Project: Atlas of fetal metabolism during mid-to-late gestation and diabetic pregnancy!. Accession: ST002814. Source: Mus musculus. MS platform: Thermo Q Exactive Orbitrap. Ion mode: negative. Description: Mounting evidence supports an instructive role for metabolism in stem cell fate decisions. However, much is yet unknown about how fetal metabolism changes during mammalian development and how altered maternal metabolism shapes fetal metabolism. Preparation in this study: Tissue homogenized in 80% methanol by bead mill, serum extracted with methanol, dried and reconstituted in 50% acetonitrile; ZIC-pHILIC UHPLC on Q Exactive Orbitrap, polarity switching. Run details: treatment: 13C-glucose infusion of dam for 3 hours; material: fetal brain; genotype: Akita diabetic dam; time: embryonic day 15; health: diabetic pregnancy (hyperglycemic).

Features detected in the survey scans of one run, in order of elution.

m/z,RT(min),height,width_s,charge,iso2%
244.905,12.01,1.9e4,80,-,-
320.895,12.01,1.8e4,66,-,-
214.938,12.01,1.6e4,100,-,-
158.974,12.01,1.4e4,76,-,-
356.896,12.01,1.4e4,93,-,-
188.938,12.06,1.2e5,80,-,-
156.942,12.06,9.3e4,90,-,-
228.931,12.06,6.6e4,66,-,-
140.977,12.06,6.5e4,87,-,-
250.947,12.06,5.5e4,79,-,-
166.956,12.06,5.2e4,100,-,-
116.940,12.06,3.4e4,45,-,-
254.918,12.06,3.3e4,73,-,-
194.939,12.06,2.4e4,73,-,-
116.923,12.06,2.0e4,31,-,-
270.888,12.06,2.0e4,41,-,-
176.894,12.06,2.0e4,41,-,-
116.924,12.06,1.8e4,21,-,-
171.959,12.06,1.6e4,62,-,-
165.942,12.06,1.5e4,63,-,-
194.831,12.06,1.4e4,24,-,-
354.878,12.06,1.4e4,49,-,-
148.960,12.06,1.4e4,66,-,-
312.901,12.06,1.3e4,59,-,-
290.893,12.13,7.0e4,45,-,-
206.045,12.13,6.9e4,97,-,-
250.036,12.13,6.8e4,93,-,-
222.914,12.13,5.3e4,77,-,-
328.924,12.13,5.2e4,76,1,-
204.912,12.13,5.0e4,83,-,-
206.949,12.13,4.6e4,87,-,-
298.912,12.13,4.3e4,80,-,-
314.885,12.13,2.7e4,55,-,-
116.961,12.13,2.3e4,41,-,-
156.920,12.13,1.8e4,38,-,-
194.977,12.13,1.7e4,41,-,-
236.920,12.13,1.7e4,83,-,-
313.930,12.13,1.6e4,66,-,-
154.958,12.13,1.4e4,90,-,-
197.902,12.13,1.3e4,35,-,-
235.952,12.19,6.3e4,76,-,-
276.931,12.19,3.6e4,93,-,-
154.946,12.24,1.1e5,76,-,-
173.956,12.24,8.8e4,73,1,-
232.924,12.24,8.7e4,73,-,-
174.953,12.24,5.3e4,69,-,-
343.062,12.24,2.1e4,76,-,-
200.941,12.24,1.3e4,104,-,-
185.089,12.30,1.7e5,20,-,-
265.056,12.30,1.4e5,16,-,-
313.185,12.30,1.2e5,13,-,-
115.919,12.30,7.2e4,13,-,-
219.065,12.30,6.7e4,23,-,-
245.022,12.30,6.2e4,13,-,-
291.054,12.30,4.7e4,13,-,-
287.038,12.30,4.0e4,14,-,-
251.061,12.30,4.0e4,13,-,-
285.037,12.30,3.9e4,14,-,-
243.080,12.30,3.2e4,23,-,-
336.897,12.30,2.8e4,86,-,-
238.107,12.30,2.8e4,509,-,-
209.008,12.30,2.3e4,23,-,-
293.175,12.30,2.2e4,442,-,-
334.141,12.30,2.0e4,13,-,-
381.202,12.30,1.9e4,479,-,-
233.102,12.30,1.8e4,418,-,-
145.078,12.30,1.5e4,40,-,-
361.149,12.30,1.4e4,97,-,-
203.087,12.35,9.3e4,16,-,-
229.079,12.35,7.1e4,16,-,-
406.901,12.35,5.8e4,62,-,-
269.072,12.35,4.4e4,16,-,-
331.183,12.35,3.7e4,13,-,-
483.984,12.35,3.6e4,33,-,-
223.087,12.35,3.4e4,40,-,-
575.112,12.35,2.6e4,29,-,-
170.100,12.35,2.2e4,321,-,-
345.059,12.35,1.6e4,36,-,-
201.075,12.35,1.5e4,178,-,-
226.107,12.35,1.4e4,101,-,-
440.019,12.40,1.3e5,37,-,-
488.135,12.40,7.1e4,26,1,-
462.003,12.40,6.5e4,37,-,-
510.130,12.40,4.7e4,26,-,-
504.113,12.40,4.1e4,26,-,-
723.042,12.40,4.1e4,23,-,-
526.094,12.40,3.6e4,29,-,-
510.115,12.40,3.4e4,29,1,-
131.033,12.40,2.7e4,570,-,-
441.968,12.40,1.8e4,29,-,-
122.023,12.40,1.7e4,61,-,-
245.053,12.40,1.5e4,19,-,-
129.999,12.40,1.5e4,498,-,-
319.903,12.46,1.6e5,13,-,-
320.086,12.46,1.5e5,20,-,-
94.991,12.46,1.3e5,44,-,-
183.029,12.46,1.1e5,27,-,-
182.955,12.46,8.7e4,147,-,-
302.191,12.46,7.5e4,16,-,-
301.993,12.46,7.0e4,20,-,-
490.123,12.46,7.0e4,23,1,-
320.030,12.46,6.5e4,26,-,-
761.088,12.46,5.8e4,23,-,-
129.027,12.46,5.6e4,17,-,-
159.580,12.46,3.9e4,13,-,-
86.023,12.46,3.8e4,26,-,-
138.033,12.46,3.6e4,13,-,-
185.027,12.46,3.2e4,33,-,-
157.086,12.46,2.9e4,334,-,-
172.024,12.46,2.2e4,23,-,-
535.994,12.46,2.2e4,30,-,-
241.216,12.46,1.8e4,108,-,-
95.004,12.46,1.8e4,167,-,-
365.014,12.46,1.7e4,37,-,-
359.010,12.46,1.5e4,26,-,-
441.009,12.46,1.5e4,26,-,-
137.023,12.46,1.4e4,52,-,-
137.531,12.51,2.2e5,20,-,-
685.095,12.51,2.0e5,23,1,-
172.060,12.51,1.9e5,20,-,-
80.015,12.51,1.5e5,20,-,-
984.180,12.51,1.4e5,13,1,-
284.040,12.51,1.3e5,20,1,-
679.081,12.51,1.2e5,20,1,-
531.148,12.51,1.1e5,29,1,-
173.008,12.51,9.8e4,20,-,-
196.060,12.51,8.9e4,23,-,-
380.028,12.51,7.2e4,20,-,-
150.521,12.51,6.7e4,20,-,-
701.061,12.51,6.2e4,23,1,-
665.090,12.51,5.7e4,17,-,-
398.038,12.51,5.6e4,17,-,-
213.063,12.51,4.8e4,17,-,-
73.680,12.51,4.4e4,17,-,-
852.217,12.51,4.2e4,17,1,-
362.029,12.51,3.9e4,26,-,-
417.991,12.51,3.2e4,20,-,-
129.515,12.51,3.1e4,17,-,-
107.521,12.51,2.9e4,17,-,-
184.952,12.51,2.9e4,147,-,-
75.513,12.51,2.6e4,17,-,-
874.197,12.51,2.5e4,23,-,-
328.046,12.51,2.3e4,13,-,-
73.679,12.51,2.0e4,13,-,-
360.042,12.51,2.0e4,23,-,-
106.531,12.51,1.9e4,13,-,-
512.105,12.51,1.7e4,20,-,-
80.266,12.51,1.7e4,13,-,-
122.031,12.51,1.6e4,332,-,-
126.054,12.51,1.6e4,66,-,-
214.070,12.51,1.5e4,19,-,-
124.039,12.51,1.5e4,16,-,-
533.171,12.51,1.5e4,17,-,-
320.117,12.57,2.1e5,23,-,-
502.011,12.57,1.5e5,23,1,-
358.017,12.57,1.2e5,29,1,-
342.031,12.57,9.6e4,33,1,-
320.024,12.57,9.4e4,16,-,-
423.038,12.57,8.5e4,23,-,-
319.983,12.57,7.7e4,20,-,-
320.103,12.57,7.1e4,20,-,-
320.136,12.57,5.4e4,23,-,-
346.058,12.57,4.0e4,20,-,-
501.015,12.57,3.9e4,23,-,-
184.933,12.57,3.7e4,23,-,-
687.071,12.57,3.5e4,20,-,-
362.017,12.57,3.0e4,17,-,-
294.992,12.57,1.9e4,40,-,-
170.081,12.57,1.7e4,472,-,-
111.026,12.57,1.6e4,17,-,-
709.054,12.57,1.5e4,20,-,-
152.070,12.57,1.4e4,229,-,-
504.000,12.57,1.4e4,16,-,-
320.127,12.62,2.5e5,17,-,-
182.938,12.62,9.4e4,16,-,-
358.008,12.62,7.5e4,30,-,-
707.076,12.62,6.7e4,23,-,-
440.006,12.62,5.8e4,33,-,-
306.166,12.62,5.0e4,26,-,-
244.165,12.62,3.3e4,26,-,-
182.981,12.62,2.7e4,30,-,-
354.022,12.62,2.1e4,26,-,-
100.039,12.62,1.9e4,53,-,-
579.988,12.62,1.8e4,23,-,-
708.069,12.62,1.6e4,17,-,-
281.248,12.62,1.5e4,98,-,-
191.047,12.62,1.4e4,20,-,-
190.990,12.62,1.4e4,20,-,-
199.096,12.62,1.3e4,118,-,-
137.034,12.62,1.3e4,425,-,-
319.994,12.68,1.4e5,30,-,-
182.898,12.68,8.6e4,94,-,-
320.207,12.68,5.0e4,10,-,-
553.131,12.68,4.4e4,33,-,-
380.000,12.68,4.2e4,33,-,-
184.894,12.68,2.6e4,121,-,-
446.016,12.68,2.6e4,33,-,-
523.993,12.68,2.4e4,14,-,-
185.153,12.68,1.7e4,187,-,-
182.942,12.68,1.6e4,30,-,-
143.011,12.68,1.6e4,475,-,-
94.991,12.73,1.6e5,20,-,-
182.987,12.73,9.1e4,27,-,-
386.007,12.73,6.5e4,20,-,-
364.013,12.73,4.8e4,26,-,-
461.988,12.73,3.9e4,33,-,-
184.931,12.73,3.4e4,30,-,-
94.969,12.73,2.3e4,87,-,-
557.975,12.73,2.2e4,33,-,-
285.037,12.73,2.1e4,20,-,-
379.989,12.73,1.9e4,17,-,-
251.061,12.73,1.7e4,13,-,-
385.994,12.73,1.6e4,17,-,-
138.986,12.73,1.6e4,316,-,-
291.054,12.73,1.6e4,17,-,-
287.038,12.73,1.5e4,16,-,-
272.882,12.79,2.0e5,43,-,-
192.910,12.79,6.4e4,54,-,-
273.882,12.79,4.2e4,43,-,-
258.920,12.79,4.1e4,169,-,-
290.893,12.79,3.2e4,50,-,-
313.184,12.79,3.1e4,20,-,-
184.951,12.79,2.6e4,202,-,-
350.859,12.79,2.6e4,20,-,-
274.880,12.79,1.9e4,20,-,-
115.919,12.79,1.6e4,20,-,-
126.029,12.79,1.5e4,312,-,-
240.870,12.79,1.5e4,103,-,-
195.904,12.85,2.1e5,50,1,-
516.155,12.85,4.6e4,13,-,-
112.936,12.85,4.4e4,20,-,-
276.931,12.85,3.7e4,152,-,-
494.172,12.85,3.1e4,13,-,-
336.897,12.85,2.8e4,131,-,-
411.088,12.85,2.7e4,149,-,-
538.137,12.85,2.3e4,13,-,-
116.941,12.85,1.6e4,53,-,-
319.062,12.90,1.1e5,23,-,-
341.190,12.90,4.0e4,20,-,-
173.094,12.90,1.7e4,23,-,-
173.129,12.95,3.5e4,27,-,-
343.062,12.95,3.1e4,50,-,-
94.976,12.95,1.3e4,305,-,-
131.081,13.01,2.3e5,26,1,-
369.196,13.01,1.4e5,20,1,-
235.078,13.01,1.1e5,30,1,-
182.990,13.01,1.0e5,72,-,-
182.955,13.01,8.5e4,136,-,-
347.215,13.01,8.4e4,20,1,-
182.938,13.01,8.2e4,26,-,-
301.049,13.01,7.1e4,30,-,-
213.083,13.01,5.3e4,26,-,-
174.100,13.01,5.3e4,23,-,-
391.178,13.01,4.6e4,23,-,-
154.061,13.01,4.2e4,54,-,-
253.076,13.01,4.0e4,26,-,-
184.988,13.01,3.5e4,56,-,-
315.044,13.01,3.5e4,30,-,-
295.032,13.01,3.3e4,26,-,-
156.076,13.01,2.6e4,23,-,-
521.325,13.01,1.9e4,13,-,-
94.970,13.01,1.9e4,20,-,-
295.041,13.01,1.9e4,30,-,-
251.052,13.01,1.5e4,20,-,-
391.166,13.01,1.5e4,13,-,-
445.191,13.01,1.4e4,16,-,-
467.173,13.01,1.4e4,16,-,-
475.161,13.01,1.3e4,20,-,-
347.068,13.01,1.3e4,13,-,-
154.946,13.06,1.4e5,201,-,-
232.924,13.06,1.4e5,128,-,-
173.956,13.06,1.2e5,205,1,-
293.062,13.06,7.8e4,26,-,-
279.068,13.06,7.7e4,30,-,-
174.953,13.06,7.6e4,201,-,-
271.080,13.06,6.2e4,26,-,-
257.086,13.06,5.7e4,26,-,-
384.191,13.06,5.6e4,26,-,-
178.058,13.06,5.5e4,26,-,-
229.061,13.06,4.8e4,26,-,-
362.146,13.06,3.4e4,26,-,-
211.059,13.06,2.9e4,33,-,-
319.048,13.06,2.3e4,30,-,-
335.025,13.06,2.1e4,27,-,-
233.923,13.06,1.8e4,124,-,-
251.093,13.06,1.8e4,30,-,-
197.956,13.06,1.5e4,293,-,-
407.047,13.06,1.4e4,23,-,-
94.991,13.12,1.7e5,20,-,-
173.128,13.12,4.2e4,26,-,-
341.042,13.12,1.5e4,30,-,-
337.026,13.12,1.5e4,27,-,-
317.023,13.12,1.4e4,27,-,-
198.953,13.18,5.7e4,352,-,-
182.955,13.23,7.8e4,218,-,-
124.006,13.23,4.1e4,110,-,-
173.076,13.23,1.8e4,26,-,-
317.873,13.23,1.8e4,30,-,-
234.920,13.23,1.4e4,142,-,-
153.065,13.29,1.6e4,31,-,-
220.935,13.35,3.3e4,281,-,-
94.991,13.40,2.2e5,17,-,-
118.950,13.40,4.3e4,263,-,-
215.046,13.40,1.3e4,191,-,-
449.103,13.45,2.2e5,17,1,9
224.048,13.45,4.6e4,17,-,-
471.085,13.45,3.7e4,17,-,-
184.937,13.45,1.7e4,47,-,-
155.945,13.45,1.5e4,194,-,-
183.027,13.52,8.1e4,14,-,-
185.025,13.52,2.6e4,53,-,-
152.925,13.52,1.8e4,211,-,-
209.101,13.57,7.4e4,24,-,-
298.912,13.57,4.0e4,270,-,-
249.093,13.57,2.3e4,24,-,-
192.918,13.57,2.0e4,267,-,-
315.065,13.57,1.6e4,24,-,-
307.078,13.57,1.5e4,38,-,-
293.083,13.57,1.3e4,24,-,-
258.891,13.57,1.3e4,289,-,-
136.948,13.63,2.4e4,257,-,-
320.895,13.63,1.9e4,124,-,-
136.961,13.69,2.5e4,204,-,-
196.927,13.74,1.9e4,215,-,-
310.901,13.81,1.9e4,152,-,-
286.012,13.81,1.5e4,215,-,-
260.873,13.86,1.7e5,25,-,-
118.941,13.86,1.0e5,28,-,-
182.895,13.86,6.4e4,32,-,-
282.855,13.86,5.6e4,28,-,-
158.943,13.86,5.3e4,309,-,-
208.933,13.86,2.1e4,124,-,-
378.842,13.86,2.0e4,25,-,-
358.849,13.86,2.0e4,25,-,-
300.852,13.86,2.0e4,25,-,-
322.847,13.86,1.9e4,25,-,-
180.951,13.86,1.4e4,159,-,-
240.895,13.86,1.4e4,25,-,-
276.847,13.86,1.4e4,28,-,-
471.960,13.86,1.4e4,21,-,-
358.837,13.92,2.8e4,49,-,-
94.969,13.92,2.1e4,35,-,-
182.981,14.04,2.2e4,80,-,-
95.004,14.10,1.6e4,88,-,-
117.039,14.10,1.3e4,329,-,-
158.924,14.22,1.8e5,28,-,-
178.914,14.22,3.1e4,28,-,-
384.803,14.22,1.8e4,24,-,-
388.890,14.22,1.6e4,206,-,-
340.839,14.28,1.3e5,24,-,-
182.898,14.28,8.0e4,53,-,-
362.821,14.28,4.2e4,28,-,-
174.946,14.28,3.8e4,173,-,-
139.005,14.28,2.4e4,277,-,-
484.878,14.28,1.6e4,84,-,-
380.818,14.28,1.6e4,35,-,-
320.861,14.28,1.4e4,17,-,-
170.995,14.33,1.2e5,294,-,-
182.976,14.51,2.1e4,206,-,-
416.832,14.51,1.4e4,196,-,-
182.930,14.63,4.0e4,60,-,-
176.941,14.63,3.1e4,302,-,-
194.939,14.68,2.9e4,261,-,-
184.893,14.68,2.7e4,144,-,-
268.070,14.68,2.2e4,271,-,-
182.998,14.74,2.0e4,91,-,-
420.805,14.74,1.6e4,28,-,-
398.823,14.80,7.6e4,28,-,-
209.892,14.80,2.4e4,28,-,-
198.907,14.80,2.2e4,24,-,-
182.944,14.86,1.8e4,24,-,-
313.930,14.86,1.5e4,153,-,-
235.952,14.92,7.8e4,153,-,-
297.152,14.98,1.4e4,325,-,-
206.045,15.03,7.3e4,319,-,-
183.027,15.09,8.0e4,25,-,-
182.896,15.09,6.0e4,46,-,-
250.036,15.15,7.4e4,309,-,-
172.916,15.15,1.4e4,261,-,-
122.966,15.21,1.9e5,249,-,-
430.872,15.27,1.7e4,230,-,-
95.003,15.33,1.9e4,49,-,-
182.898,15.39,7.6e4,35,-,-
182.935,15.44,9.6e4,80,-,-
325.183,15.50,2.3e4,360,-,-
94.969,15.50,2.2e4,49,-,-
172.975,15.62,1.3e4,268,-,-
158.975,15.68,2.2e4,302,-,-
184.932,15.73,2.9e4,63,-,-
372.913,15.73,1.3e4,195,-,-
183.027,15.80,5.9e4,31,-,-
142.962,15.80,1.7e4,309,-,-
185.028,15.85,2.2e4,52,-,-
132.983,15.85,1.9e4,254,-,-
95.004,15.85,1.6e4,52,-,-
156.942,15.91,1.3e5,302,-,-
140.964,15.91,1.0e5,309,-,-
406.901,15.97,1.4e5,220,1,-
330.921,15.97,2.3e4,192,-,-
148.960,15.97,2.0e4,257,-,-
